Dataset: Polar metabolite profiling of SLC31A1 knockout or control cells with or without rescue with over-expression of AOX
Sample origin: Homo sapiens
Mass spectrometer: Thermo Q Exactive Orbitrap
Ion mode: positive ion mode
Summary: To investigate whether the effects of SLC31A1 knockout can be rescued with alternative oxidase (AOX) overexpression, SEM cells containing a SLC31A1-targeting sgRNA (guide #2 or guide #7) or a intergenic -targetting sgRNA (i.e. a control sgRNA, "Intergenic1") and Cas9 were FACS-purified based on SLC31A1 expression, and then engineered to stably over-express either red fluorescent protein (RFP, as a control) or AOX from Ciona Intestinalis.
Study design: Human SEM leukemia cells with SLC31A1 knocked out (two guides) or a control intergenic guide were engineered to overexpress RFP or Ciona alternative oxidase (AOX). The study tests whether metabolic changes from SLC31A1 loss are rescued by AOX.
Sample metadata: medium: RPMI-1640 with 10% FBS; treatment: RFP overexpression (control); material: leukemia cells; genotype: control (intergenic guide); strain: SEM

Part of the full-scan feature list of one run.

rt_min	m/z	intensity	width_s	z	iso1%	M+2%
12.36	505.081	2.1e4	15	-	-	-
12.36	193.159	2.1e4	18	-	-	-
12.39	710.645	3.4e4	9	-	-	-
12.39	327.031	3.2e4	25	-	-	-
12.39	541.104	3.0e4	22	-	-	-
12.39	635.103	2.1e4	22	-	-	-
12.41	453.087	9.1e4	32	-	-	-
12.41	511.091	4.4e4	25	-	-	-
12.41	595.112	3.5e4	28	-	-	-
12.41	517.081	2.8e4	11	-	-	-
12.41	528.119	2.8e4	26	-	-	-
12.41	70.065	2.6e4	34	-	-	-
12.44	116.071	2.9e5	26	-	-	-
12.44	467.101	2.2e4	15	-	-	-
12.44	533.075	2.1e4	8	-	-	-
12.46	98.096	3.0e4	184	-	-	-
12.49	411.053	5.1e4	22	-	-	-
12.49	423.076	4.4e4	57	-	-	-
12.49	549.109	3.9e4	129	-	-	-
12.49	476.074	2.7e4	28	-	-	-
12.49	471.116	2.5e4	43	-	-	-
12.49	582.128	2.2e4	23	-	-	-
12.52	384.112	7.0e4	14	-	-	-
12.52	463.120	6.7e4	14	-	-	-
12.52	473.031	5.3e4	18	-	-	-
12.52	377.010	5.0e4	15	-	-	-
12.52	589.100	3.3e4	71	-	-	-
12.52	258.061	2.4e4	15	-	-	-
12.54	446.093	3.3e5	18	1	15	-
12.54	339.054	3.1e5	14	1	15	-
12.54	406.096	1.2e5	20	1	22	-
12.54	445.097	9.2e4	20	-	-	-
12.54	369.248	9.0e4	25	-	-	-
12.54	451.049	8.1e4	26	-	-	-
12.54	427.086	8.1e4	35	-	-	-
12.54	115.087	7.1e4	22	-	-	-
12.54	433.038	6.3e4	35	-	-	-
12.54	162.961	2.5e4	17	-	-	-
12.57	428.082	2.7e5	32	-	-	-
12.57	377.031	5.7e4	15	-	-	-
12.57	434.127	4.2e4	15	-	-	-
12.57	468.076	2.3e4	15	-	-	-
12.57	80.049	2.3e4	29	-	-	-
12.57	415.048	2.1e4	32	-	-	-
12.59	363.054	1.7e5	17	1	11	-
12.59	385.037	8.8e4	17	-	-	-
12.59	380.081	7.5e4	15	-	-	-
12.59	408.112	6.5e4	17	-	-	-
12.59	345.043	3.0e4	28	-	-	-
12.59	486.089	2.6e4	11	-	-	-
12.59	401.010	2.5e4	12	-	-	-
12.62	551.125	5.7e4	22	-	-	-
12.62	450.052	2.2e4	17	-	-	-
12.64	498.109	7.2e4	69	-	-	-
12.64	456.097	6.0e4	20	-	-	-
12.64	503.064	5.8e4	40	-	-	-
12.64	405.026	3.9e4	14	-	-	-
12.64	577.100	2.9e4	59	-	-	-
12.64	994.101	2.9e4	17	-	-	-
12.64	530.116	2.5e4	15	-	-	-
12.64	578.134	2.4e4	31	-	-	-
12.64	503.103	2.2e4	49	-	-	-
12.64	510.108	2.2e4	18	-	-	-
12.67	367.069	1.2e5	17	-	-	-
12.67	405.008	6.9e4	15	-	-	-
12.67	396.075	5.5e4	15	-	-	-
12.67	539.086	3.7e4	42	-	-	-
12.67	535.093	3.4e4	57	-	-	-
12.67	591.115	2.6e4	29	-	-	-
12.67	603.022	2.5e4	9	-	-	-
12.69	598.067	5.8e4	15	-	-	-
12.69	398.071	2.9e4	40	-	-	-
12.69	87.092	2.8e4	125	-	-	-
12.69	313.018	2.5e4	11	-	-	-
12.69	470.039	2.3e4	11	-	-	-
12.72	393.003	1.3e5	18	-	-	-
12.72	408.977	2.4e4	15	-	-	-
12.72	95.060	2.3e4	147	-	-	-
12.75	331.029	1.5e5	15	1	14	-
12.75	386.995	9.4e4	15	-	-	-
12.75	534.131	9.4e4	31	1	17	-
12.75	394.096	6.2e4	17	-	-	-
12.75	416.082	3.6e4	35	-	-	-
12.75	827.751	2.7e4	26	-	-	-
12.75	368.070	2.6e4	11	-	-	-
12.75	382.097	2.1e4	12	-	-	-
12.77	387.053	3.2e4	46	-	-	-
12.77	347.071	2.8e4	12	-	-	-
12.77	517.081	2.6e4	26	-	-	-
12.77	523.997	2.5e4	26	-	-	-
12.80	557.072	2.8e4	51	-	-	-
12.80	561.104	2.3e4	85	-	-	-
12.82	128.954	1.9e5	6	-	-	-
12.82	144.102	1.0e5	22	-	-	-
12.82	276.993	3.0e4	12	-	-	-
12.82	450.017	2.3e4	11	-	-	-
12.82	177.160	2.2e4	181	-	-	-
12.85	161.128	2.7e5	22	1	9	-
12.85	188.129	2.7e4	160	-	-	-
12.87	520.104	2.7e4	22	-	-	-
